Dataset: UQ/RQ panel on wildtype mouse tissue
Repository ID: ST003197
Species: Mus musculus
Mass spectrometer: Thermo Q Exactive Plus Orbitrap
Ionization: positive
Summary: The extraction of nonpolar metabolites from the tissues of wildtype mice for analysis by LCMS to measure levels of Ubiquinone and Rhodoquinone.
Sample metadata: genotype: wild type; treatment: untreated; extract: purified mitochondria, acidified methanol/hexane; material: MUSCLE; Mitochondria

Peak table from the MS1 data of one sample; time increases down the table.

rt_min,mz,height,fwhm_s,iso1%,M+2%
5.62,865.651,1.8e4,5,-,-
5.62,820.766,1.7e4,9,-,-
5.62,751.726,1.4e4,7,-,-
5.62,854.587,1.2e4,28,-,-
5.63,847.667,4.4e4,8,-,-
5.63,866.796,3.5e4,14,-,-
5.63,913.729,2.9e4,9,-,-
5.63,690.678,2.8e4,8,47,-
5.63,970.782,2.6e4,15,88,75
5.63,817.468,2.3e4,10,-,-
5.63,864.802,2.2e4,4,-,-
5.63,975.739,2.0e4,5,69,-
5.63,850.787,1.7e4,9,-,-
5.63,765.693,1.6e4,12,-,-
5.63,694.668,1.6e4,4,-,-
5.63,781.720,1.6e4,10,-,-
5.63,852.762,1.5e4,9,-,-
5.63,713.449,1.4e4,4,-,-
5.63,776.745,1.4e4,4,-,-
5.63,952.749,1.4e4,4,-,-
5.63,818.757,1.4e4,9,-,-
5.64,924.779,3.7e4,15,-,-
5.64,679.479,3.4e4,15,-,-
5.64,971.800,2.1e4,5,-,-
5.64,867.596,2.1e4,3,-,-
5.64,748.549,2.0e4,7,-,-
5.64,876.816,1.8e4,14,-,-
5.64,695.632,1.7e4,6,-,-
5.64,799.707,1.6e4,11,-,-
5.64,823.750,1.5e4,5,-,-
5.64,753.673,1.5e4,6,-,-
5.64,810.721,1.3e4,5,-,-
5.64,617.468,1.2e4,11,-,-
5.65,688.524,3.3e4,294,-,-
5.65,723.502,2.6e4,18,-,-
5.65,755.693,2.6e4,13,-,-
5.65,940.762,1.7e4,7,-,-
5.65,886.716,1.6e4,4,-,-
5.65,778.751,1.5e4,7,-,-
5.65,763.552,1.5e4,28,-,-
5.65,733.544,1.5e4,44,-,-
5.65,780.719,1.4e4,4,-,-
5.65,738.684,1.4e4,10,67,-
5.66,762.560,2.8e4,30,-,-
5.66,939.739,2.6e4,6,-,-
5.66,696.650,2.3e4,32,-,-
5.66,750.726,2.0e4,10,-,-
5.66,878.799,1.8e4,5,-,-
5.66,825.736,1.6e4,8,83,-
5.66,856.732,1.5e4,6,-,-
5.66,797.714,1.4e4,6,-,-
5.66,725.676,1.4e4,18,-,-
5.66,749.724,1.3e4,4,-,-
5.67,906.804,1.6e4,11,-,-
5.68,967.690,2.0e4,7,-,-
5.68,889.784,1.8e4,7,-,-
5.68,761.582,1.2e4,44,-,-
5.69,892.821,4.5e4,12,-,-
5.69,916.794,3.5e4,5,-,-
5.69,914.779,3.3e4,12,-,-
5.69,846.748,2.4e4,9,-,-
5.69,668.624,2.3e4,18,-,-
5.69,840.755,1.4e4,8,-,-
5.69,717.557,1.4e4,11,-,-
5.69,775.578,1.2e4,11,-,-
5.70,918.834,3.2e4,9,-,-
5.70,661.512,1.8e4,4,-,-
5.70,811.552,1.3e4,4,-,-
5.71,867.713,4.6e4,4,-,-
5.71,845.730,4.5e4,9,-,-
5.71,909.685,4.1e4,24,63,-
5.71,813.718,1.5e4,10,-,-
5.71,994.748,1.4e4,4,-,-
5.71,833.593,1.4e4,7,-,-
5.71,652.650,1.2e4,7,-,-
5.72,980.742,4.2e4,7,62,-
5.72,889.650,3.0e4,6,-,-
5.72,891.815,2.9e4,8,-,-
5.72,985.694,2.8e4,6,70,-
5.72,935.699,2.4e4,22,-,-
5.72,883.662,2.3e4,7,-,-
5.72,912.712,2.1e4,13,-,-
5.72,887.712,2.0e4,4,-,-
5.72,750.736,1.7e4,4,-,-
5.72,938.741,1.3e4,4,-,-
5.72,622.644,1.3e4,5,-,-
5.73,623.386,5.0e4,5,39,-
5.73,695.441,4.5e4,4,46,-
5.73,613.618,4.4e4,63,-,-
5.73,913.717,3.3e4,13,-,-
5.73,971.673,2.9e4,3,-,-
5.73,912.723,2.8e4,6,-,-
5.73,889.633,2.3e4,6,-,-
5.73,673.648,2.2e4,20,47,-
5.73,753.515,2.1e4,24,-,-
5.73,907.666,1.8e4,10,-,-
5.73,945.713,1.8e4,14,-,-
5.73,612.505,1.5e4,31,-,-
5.73,954.797,1.4e4,5,-,-
5.73,764.562,1.3e4,23,-,-
5.73,838.747,1.3e4,6,-,-
5.73,749.550,1.3e4,6,-,-
5.75,675.666,4.4e4,8,46,23
5.75,885.692,2.7e4,11,-,-
5.75,796.523,2.3e4,7,-,-
5.75,650.645,2.1e4,8,-,-
5.75,917.686,1.8e4,6,-,-
5.75,734.710,1.4e4,17,64,-
5.75,617.471,1.2e4,2,-,-
5.75,639.654,1.2e4,17,-,-
5.76,720.729,3.5e4,23,51,-
5.76,848.808,1.7e4,4,-,-
5.76,808.743,1.5e4,7,-,-
5.77,820.775,1.8e4,13,-,-
5.77,771.661,1.4e4,4,-,-
5.77,713.643,1.3e4,11,-,-
5.78,865.794,2.8e4,10,-,-
5.78,699.549,2.8e4,4,-,-
5.78,762.735,2.3e4,4,-,-
5.78,882.766,2.0e4,7,-,-
5.78,861.692,1.6e4,11,-,-
5.79,838.764,2.6e4,13,-,-
5.79,700.545,2.4e4,4,-,-
5.79,935.707,2.2e4,7,-,-
5.79,755.685,2.0e4,4,-,-
5.79,839.754,1.5e4,10,-,-
5.79,687.431,1.4e4,2,-,-
5.79,798.706,1.3e4,14,-,-
5.79,884.761,1.3e4,4,-,-
5.79,836.568,1.3e4,7,-,-
5.79,772.635,1.2e4,3,-,-
5.79,763.728,1.2e4,11,-,-
5.80,856.741,4.2e4,9,67,-
5.80,727.581,1.3e4,4,-,-
5.80,811.721,1.2e4,4,-,-
5.81,619.424,1.8e4,16,-,-
5.81,689.529,1.5e4,24,-,-
5.81,764.735,1.3e4,8,-,-
5.81,977.750,1.2e4,6,-,-
5.82,972.766,2.4e4,6,60,-
5.82,918.846,2.2e4,5,-,-
5.82,975.784,2.1e4,9,-,-
5.82,629.494,1.6e4,7,-,-
5.82,776.742,1.5e4,9,-,-
5.83,900.709,4.6e4,11,-,-
5.83,642.512,3.2e4,46,-,-
5.83,750.532,2.9e4,4,-,-
5.83,974.811,2.4e4,6,-,-
5.83,830.740,2.0e4,6,-,-
5.83,972.785,2.0e4,7,71,-
5.83,748.552,1.9e4,33,-,-
5.83,790.765,1.6e4,5,-,-
5.83,922.288,1.6e4,5,82,100
5.83,827.722,1.2e4,12,-,-
5.84,621.631,3.9e4,10,47,15
5.84,839.772,2.1e4,6,-,-
5.84,751.521,1.9e4,9,-,-
5.84,645.510,1.8e4,7,-,-
5.84,855.755,1.7e4,8,-,-
5.84,643.614,1.5e4,14,-,-
5.84,762.729,1.3e4,6,-,-
5.85,889.649,2.2e4,6,-,-
5.85,636.670,1.6e4,4,49,-
5.85,881.778,1.5e4,15,-,-
5.85,746.557,1.4e4,6,-,-
5.86,983.675,2.5e4,6,57,-
5.86,665.584,1.8e4,10,-,-
5.86,854.751,1.6e4,6,-,-
5.86,811.708,1.3e4,7,-,-
5.86,674.507,1.3e4,25,-,-
5.86,755.672,1.2e4,9,-,-
5.87,611.620,2.2e4,27,-,-
5.87,693.694,1.4e4,6,-,-
5.88,885.704,3.0e4,12,82,-
5.88,762.560,2.4e4,12,-,-
5.88,638.649,2.4e4,24,-,-
5.88,976.789,1.8e4,10,-,-
5.88,884.696,1.7e4,4,-,-
5.88,774.438,1.6e4,6,-,-
5.88,687.423,1.5e4,4,-,-
5.88,908.801,1.3e4,5,-,-
5.88,906.806,1.3e4,7,-,-
5.88,764.717,1.2e4,7,-,-
5.89,944.686,2.9e4,7,-,-
5.89,848.794,2.0e4,6,-,-
5.89,976.805,1.9e4,6,-,-
5.89,910.674,1.5e4,8,-,-
5.90,928.732,4.9e4,14,55,-
5.90,955.760,1.8e4,6,-,-
5.90,939.744,1.7e4,14,-,-
5.90,930.717,1.4e4,4,-,-
5.90,717.556,1.3e4,14,-,-
5.91,861.676,1.4e4,4,-,-
5.92,890.790,4.6e4,8,-,-
5.92,836.775,1.3e4,4,-,-
5.93,867.679,4.1e4,4,-,-
5.93,916.819,3.0e4,13,-,-
5.93,913.727,2.2e4,4,-,-
5.93,969.697,1.9e4,7,-,-
5.93,854.742,1.6e4,11,-,-
5.93,852.747,1.5e4,12,-,-
5.93,748.727,1.4e4,9,-,-
5.93,692.691,1.3e4,7,-,-
5.94,661.502,2.0e4,11,-,-
5.94,799.717,1.3e4,9,-,-
5.94,769.719,1.3e4,2,-,-
5.95,900.803,3.0e4,9,-,-
5.95,874.789,3.0e4,10,-,-
5.95,879.769,2.2e4,9,89,-
5.95,938.739,1.8e4,11,-,-
5.95,791.553,1.7e4,13,-,-
5.95,721.500,1.5e4,15,-,-
5.95,906.829,1.5e4,6,-,-
5.96,810.550,2.5e4,168,-,-
5.96,793.729,2.1e4,7,59,-
5.96,843.698,1.8e4,6,-,-
5.96,952.818,1.5e4,8,-,-
5.96,904.708,1.5e4,4,-,-
5.96,678.683,1.3e4,16,49,-
5.97,959.677,3.6e4,8,79,65
5.97,840.656,3.4e4,8,65,-
5.97,679.483,3.0e4,58,-,-
5.97,669.421,2.8e4,60,-,-
5.97,732.545,2.6e4,14,-,-
5.97,937.718,2.5e4,30,-,-
5.97,796.527,2.3e4,9,-,-
5.97,730.564,2.2e4,69,-,-
5.97,853.750,2.1e4,17,-,-
5.97,760.585,2.0e4,8,-,-
5.97,772.628,1.7e4,4,-,-
5.97,746.568,1.6e4,4,-,-
5.97,887.706,1.6e4,3,-,-
5.97,832.640,1.5e4,11,-,-
5.97,790.755,1.5e4,10,-,-
5.97,745.591,1.3e4,6,-,-
5.97,881.631,1.3e4,7,-,-
5.97,791.761,1.3e4,17,-,-
5.98,792.726,4.0e4,7,57,-
5.98,920.692,3.4e4,4,-,-
5.98,935.684,3.3e4,8,-,-
5.98,792.587,3.2e4,7,-,-
5.98,750.535,2.8e4,4,-,-
5.98,732.557,2.5e4,9,-,-
5.98,814.639,2.4e4,9,64,-
5.98,798.680,2.2e4,6,-,-
5.98,689.522,1.7e4,38,-,-
5.98,607.394,1.7e4,7,-,-
5.98,825.694,1.7e4,7,-,-
5.98,687.549,1.6e4,14,-,-
5.98,643.515,1.6e4,50,-,-
5.98,858.656,1.5e4,9,-,-
5.98,775.579,1.5e4,30,-,-
5.98,741.671,1.4e4,7,-,-
5.98,707.478,1.4e4,9,-,-
5.98,757.467,1.4e4,52,-,-
5.98,648.463,1.4e4,14,-,-
5.99,797.664,4.1e4,7,-,-
5.99,933.668,3.8e4,11,67,-
5.99,926.811,2.1e4,10,-,-
5.99,883.673,1.8e4,8,-,-
5.99,886.722,1.7e4,4,-,-
5.99,766.685,1.7e4,5,-,-
5.99,838.753,1.5e4,4,-,-
5.99,622.436,1.2e4,9,-,-
6.00,610.616,4.7e4,6,-,-
6.00,813.623,3.0e4,9,-,-
6.00,736.716,1.5e4,7,-,-
6.00,940.788,1.5e4,8,-,-
6.00,936.711,1.4e4,8,-,-
6.00,685.202,1.3e4,73,-,-
6.01,787.622,2.3e4,9,-,-
6.01,914.761,1.8e4,15,-,-
6.01,617.468,1.5e4,6,-,-
6.02,744.583,1.8e4,46,-,-
6.02,741.683,1.6e4,4,-,-
6.02,758.513,1.3e4,7,-,-
6.02,725.679,1.3e4,3,-,-
6.03,788.610,2.1e4,102,-,-
6.03,666.465,2.0e4,43,-,-
6.03,677.477,1.7e4,21,-,-
6.04,941.747,1.3e4,6,-,-
6.04,749.539,1.2e4,7,-,-
6.05,611.634,2.0e4,4,-,-
6.05,711.411,1.9e4,6,63,-
6.05,743.436,1.9e4,7,66,-
6.05,862.783,1.2e4,6,-,-
6.05,863.618,1.2e4,9,-,-
6.06,760.458,2.8e4,6,-,-
6.06,713.440,2.5e4,14,-,-
6.06,619.426,1.4e4,16,-,-
6.06,838.764,1.3e4,4,-,-
6.07,970.730,2.7e4,4,-,-
6.08,953.755,2.7e4,6,73,-
6.09,929.736,2.1e4,6,-,-
6.09,661.505,1.8e4,4,-,-
6.09,951.842,1.6e4,7,-,-
6.10,625.399,3.8e4,99,-,-
6.10,911.703,3.5e4,19,-,-
6.10,792.597,3.2e4,28,-,-
6.10,892.690,2.9e4,9,-,-
6.10,907.669,2.7e4,10,-,-
6.10,649.431,2.4e4,14,-,-
6.10,725.686,2.4e4,14,-,-
6.10,920.716,2.2e4,9,-,-
6.10,661.498,1.9e4,9,-,-
6.10,939.750,1.9e4,7,-,-
6.10,890.812,1.8e4,6,-,-
6.10,914.738,1.8e4,6,-,-
6.10,910.704,1.6e4,6,-,-
6.10,601.462,1.5e4,2,-,-
6.10,879.618,1.3e4,6,-,-
6.11,720.731,2.3e4,14,-,-
6.11,732.557,2.1e4,18,-,-
6.11,796.546,2.0e4,6,-,-
6.11,677.483,1.6e4,4,-,-
6.11,649.441,1.6e4,16,-,-
6.11,717.555,1.5e4,14,-,-
6.11,959.698,1.4e4,10,-,-
6.11,974.802,1.3e4,5,-,-
6.13,771.637,4.9e4,10,61,-
6.13,975.784,1.6e4,7,-,-
6.13,715.588,1.4e4,7,-,-
6.13,790.761,1.3e4,9,-,-
6.14,673.538,1.6e4,5,-,-
6.14,804.607,1.3e4,12,-,-
6.14,854.753,1.3e4,7,-,-
6.14,825.719,1.2e4,4,-,-
6.15,707.477,1.3e4,14,-,-
6.16,894.715,2.6e4,10,-,-
6.16,885.767,1.7e4,4,-,-
6.16,690.526,1.6e4,19,-,-
6.16,941.723,1.4e4,7,-,-
6.17,884.782,3.5e4,11,-,-
6.17,844.750,1.9e4,7,-,-
6.17,889.699,1.8e4,7,-,-
6.17,867.697,1.5e4,6,86,-
6.17,811.712,1.5e4,14,-,-
6.18,621.439,3.2e4,4,-,-
6.18,714.588,2.6e4,10,-,-
6.18,806.750,1.7e4,6,-,-
6.18,802.612,1.3e4,17,-,-
6.19,858.774,3.4e4,6,-,-
6.19,863.701,3.3e4,4,-,-
6.19,832.760,2.0e4,6,47,-
6.19,665.587,1.2e4,8,-,-
6.20,793.607,2.1e4,7,47,-
6.20,947.728,1.9e4,19,-,-
6.20,642.599,1.8e4,6,-,-
6.20,728.584,1.5e4,7,-,-
6.20,975.769,1.5e4,3,-,-
6.20,956.764,1.4e4,6,-,-
6.21,864.693,2.2e4,4,-,-
6.21,751.534,2.0e4,9,-,-
6.21,677.473,1.7e4,12,-,-
6.21,832.770,1.6e4,10,57,-
6.21,937.732,1.6e4,4,-,-
6.21,806.736,1.6e4,2,78,76
6.21,974.782,1.3e4,5,-,-
6.22,885.670,1.8e4,6,-,-
6.22,811.694,1.7e4,9,-,-
6.22,687.435,1.2e4,6,-,-
6.23,727.584,2.2e4,6,56,-
6.24,732.724,1.6e4,10,48,-
6.24,910.724,1.3e4,2,-,-
6.25,613.556,2.0e4,5,-,-
6.25,742.628,1.9e4,7,-,-
6.25,975.784,1.3e4,8,-,-
6.26,862.817,1.2e4,10,-,-
6.27,613.543,1.8e4,4,-,-
6.28,930.736,2.9e4,4,-,-
6.28,871.739,2.8e4,12,-,-
6.28,956.751,2.0e4,6,-,-
6.28,820.783,1.4e4,9,-,-
6.28,980.847,1.2e4,9,-,-
6.29,612.558,4.8e4,7,-,-
6.29,608.605,2.8e4,7,-,-
6.29,673.524,1.6e4,33,-,-
6.29,712.605,1.2e4,6,-,-
6.29,732.716,1.2e4,14,-,-
6.30,692.621,1.7e4,15,44,-
6.30,987.701,1.4e4,4,-,-
6.30,977.847,1.3e4,5,-,-
6.30,914.754,1.2e4,7,-,-
6.31,611.588,4.9e4,41,-,-
6.31,955.757,3.5e4,9,-,-
6.31,682.630,2.6e4,8,-,-
6.31,855.753,1.8e4,14,-,-
6.31,835.571,1.7e4,5,-,-
6.31,662.609,1.6e4,34,-,-
6.31,607.392,1.4e4,25,-,-
6.31,763.551,1.3e4,30,-,-
6.31,665.615,1.2e4,6,-,-
6.32,613.611,3.0e4,15,-,-
6.32,626.579,2.8e4,19,-,-
6.32,980.867,1.6e4,6,-,-
6.32,742.617,1.5e4,6,-,-
6.33,621.443,3.9e4,203,-,-
6.33,750.523,3.0e4,223,-,-
6.33,655.612,2.4e4,39,-,-
6.33,642.607,2.4e4,21,-,-
